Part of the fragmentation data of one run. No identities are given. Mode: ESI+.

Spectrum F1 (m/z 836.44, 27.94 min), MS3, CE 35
449.1613:9 630.9520:12 725.5441:14 738.0757:9 739.3611:10 741.5474:14 747.0652:37 750.9077:14 753.0375:14 769.0475:12 774.7920:16 775.5010:25 780.7249:91 781.5096:100 786.7909:40 787.5647:79 793.2580:25 809.6005:15 810.3034:12 815.6124:19 818.6950:54 824.3961:90.

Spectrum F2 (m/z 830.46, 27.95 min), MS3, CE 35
614.5046:7 631.0033:7 677.8348:6 713.3343:7 731.6161:17 741.1700:11 746.9088:16 748.8497:14 751.2245:6 756.7426:7 760.5272:7 769.2549:17 774.9885:37 775.5981:6 780.8605:100 787.4931:7 801.2832:10 808.7256:8 809.5717:16 812.5839:10 815.7964:7 818.6017:33.

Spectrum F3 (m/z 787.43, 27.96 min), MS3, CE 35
599.3717:2 652.3716:2 653.2800:5 670.4194:17 733.4254:4 751.3936:100 752.4600:5 769.3218:96.

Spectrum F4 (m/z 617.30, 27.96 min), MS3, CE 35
429.2296:8 563.3140:3 581.4545:34 589.3038:3 599.3448:100.

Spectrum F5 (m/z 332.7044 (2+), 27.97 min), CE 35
120.0270:2 128.9380:3 166.0001:3 314.9397:2 324.3574:100 423.4101:2 499.3662:6 500.5027:3 517.4531:5 536.3853:10 537.4771:3.

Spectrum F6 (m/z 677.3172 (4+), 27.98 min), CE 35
618.7764:2 623.1132:13 627.6103:22 817.1909:4 817.8806:2 830.4659:68 836.5158:100 853.7820:2 1913.5363:2 1944.3370:2 1948.4071:12 1953.4797:5 1975.6508:2 1976.7032:3 1979.5535:4 1987.4481:2 1993.0057:2.

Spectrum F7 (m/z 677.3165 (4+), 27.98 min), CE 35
623.2324:10 627.6583:14 817.3782:4 830.5134:74 836.5357:100 847.5705:2 1942.5549:2 1954.3821:10.

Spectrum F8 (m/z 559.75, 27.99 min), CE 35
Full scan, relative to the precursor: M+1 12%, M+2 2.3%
260.1133:32 299.0310:5 367.6616:7 368.2841:4 371.1872:11 385.2618:20 389.1401:19 469.0874:7 477.8701:8 481.0569:4 486.6813:100 489.1813:6 504.1755:95 510.7979:4 523.2831:4 525.3867:3 541.7614:42 542.4456:46 547.6516:5 549.9669:12 550.9202:27 551.8932:3.

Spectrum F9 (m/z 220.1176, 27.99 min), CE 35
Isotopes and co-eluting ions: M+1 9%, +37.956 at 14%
89.9219:20 115.9532:3 174.1156:4 183.9928:28 202.0435:100.

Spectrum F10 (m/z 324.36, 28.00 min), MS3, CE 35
101.9001:2 120.0693:25 121.1137:2 129.0366:4 166.0052:18 197.1924:6 225.0473:13 240.2179:13 250.9901:5 258.1795:5 294.2271:12 301.5495:9 306.2675:13 307.0008:8 309.8134:3 315.2346:17 315.8393:100.

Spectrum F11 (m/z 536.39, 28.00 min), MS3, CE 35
240.0770:2 243.2609:21 258.1357:8 277.1705:15 294.2493:100 371.1923:43 389.4844:4 423.3304:13 434.5637:17 500.3696:6 501.3171:6 518.3952:28 519.5166:3.

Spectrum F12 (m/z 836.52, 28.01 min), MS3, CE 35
449.1861:10 737.4969:8 742.7078:8 747.0867:37 750.6398:18 753.5912:7 765.6007:7 766.3411:8 774.7628:45 775.8670:13 780.4969:48 781.2800:100 786.5742:44 787.3351:63 788.0435:21 792.7538:21 793.5327:29 809.8411:14 818.4087:31 819.2801:9 824.0365:9 824.6453:96.

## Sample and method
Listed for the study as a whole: food metagenome, blank sample
Acquired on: LTQ-FT (Thermo Fisher Scientific)
Sample: organism: food metagenome; food: Yogurt
Study: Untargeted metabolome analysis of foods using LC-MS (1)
